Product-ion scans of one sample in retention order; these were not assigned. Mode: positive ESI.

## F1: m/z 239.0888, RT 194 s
239.090 100
120.080 14
193.109 10
192.103 9
160.996 8
156.058 8
84.959 7
131.928 7
157.887 7
198.062 7
160.962 6
177.112 6
227.159 6
93.087 6

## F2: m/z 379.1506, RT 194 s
379.155 100
361.137 22
218.111 18
86.097 17
288.202 16
333.148 15
347.114 14
217.084 13
285.130 13
207.073 12
302.109 12
194.078 10
203.128 10
205.023 10

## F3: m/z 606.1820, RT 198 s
165.019 100
316.095 36
315.085 35
491.120 28
606.179 15
492.121 15
317.103 11
527.059 11
376.969 10
506.070 10
271.144 9
321.161 8
85.030 8
413.950 8

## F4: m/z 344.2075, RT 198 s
183.063 100
344.206 87
273.121 48
227.116 40
255.116 35
165.091 34
159.091 29
147.082 28
287.110 21
119.088 21
318.211 18
288.206 17
183.092 16
261.833 15

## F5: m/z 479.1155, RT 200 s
303.086 100
159.093 40
304.086 32
177.056 26
153.020 20
132.102 17
239.110 16
285.117 14
86.097 13
301.119 12
297.083 10
370.199 10
196.098 9
351.683 9

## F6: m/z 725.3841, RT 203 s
725.385 100
159.094 19
245.185 18
524.267 14
646.377 11
324.138 10
480.748 10
225.169 10
130.066 10
132.082 9
416.704 9
525.767 9
402.222 9
195.086 8

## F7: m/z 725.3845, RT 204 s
725.387 100
645.365 23
285.128 15
239.141 13
270.104 13
650.827 12
378.691 12
86.095 11
271.132 11
524.766 11
617.367 11
159.094 11
406.721 11
420.945 11

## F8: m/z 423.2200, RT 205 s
423.222 100
132.100 52
86.097 40
384.715 27
131.090 26
253.037 26
211.065 25
202.019 24
325.116 24
166.999 23
263.156 23
332.109 23
98.979 23
209.157 23

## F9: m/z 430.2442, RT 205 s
430.239 100
216.122 79
123.118 24
159.065 19
316.089 7
391.389 7
281.095 7
369.003 6
115.038 6
152.085 6
277.011 6
335.939 5
334.958 5
331.082 5

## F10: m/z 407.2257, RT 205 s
407.225 100
341.207 11
177.054 9
242.998 8
194.061 8
284.174 8
95.014 7
252.064 7
260.178 7
133.983 7
117.071 6
177.164 6
305.039 6
341.159 6

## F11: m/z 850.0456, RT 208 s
808.006 100
808.989 24
724.977 14
850.056 14
245.935 13
248.915 12
274.101 11
554.996 11
651.979 11
510.006 10
210.919 10
809.952 10
350.980 10
595.193 10

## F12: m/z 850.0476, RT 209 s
808.001 100
809.006 24
850.042 13
807.922 10
847.394 8
319.937 8
433.047 6
675.972 6
698.927 6
277.152 5
766.213 5
460.987 5
741.950 5
708.450 5

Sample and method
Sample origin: Homo sapiens
Mass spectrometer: maXis 4G
Preparation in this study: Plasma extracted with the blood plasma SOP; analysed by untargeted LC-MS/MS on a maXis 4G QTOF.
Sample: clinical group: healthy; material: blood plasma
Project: Nobel twin study blood plasma
Keywords: blood, serum, twins, NAFLD, Cirrhosis
